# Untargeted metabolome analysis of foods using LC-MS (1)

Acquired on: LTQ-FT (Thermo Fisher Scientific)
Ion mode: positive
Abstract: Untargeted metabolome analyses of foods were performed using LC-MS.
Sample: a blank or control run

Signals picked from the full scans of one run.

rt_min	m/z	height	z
63.47	311.221	2.3e3	-
63.50	364.269	3.1e3	-
63.50	355.230	2.6e3	-
63.53	360.238	3.3e3	-
63.56	346.258	2.7e3	-
63.59	392.287	3.4e3	-
63.66	613.824	3.9e3	-
63.66	364.269	3.0e3	-
63.66	396.259	2.8e3	-
63.66	422.256	2.7e3	-
63.66	789.199	2.5e3	-
63.66	552.447	2.4e3	-
63.69	426.287	2.8e3	-
63.72	357.245	4.0e3	-
63.72	343.266	3.4e3	-
63.76	440.267	3.9e3	-
63.76	249.206	3.7e3	-
63.76	311.222	2.8e3	-
63.76	392.227	2.5e3	-
63.79	613.814	3.6e3	-
63.79	408.277	3.3e3	-
63.79	552.435	2.2e3	-
63.82	690.553	3.6e3	-
63.82	373.240	2.6e3	-
63.85	359.260	2.6e3	-
63.88	343.266	3.5e3	-
63.88	422.256	3.3e3	-
63.88	396.259	3.0e3	-
63.88	394.617	2.3e3	-
63.91	613.856	3.7e3	-
63.94	334.186	4.2e3	-
63.94	343.266	3.3e3	-
63.94	355.229	3.1e3	-
63.94	394.611	3.0e3	-
63.94	552.455	2.9e3	-
63.94	559.449	2.7e3	-
63.94	424.966	2.5e3	-
63.97	789.214	3.0e3	-
63.97	424.973	2.3e3	-
63.97	311.221	2.1e3	-
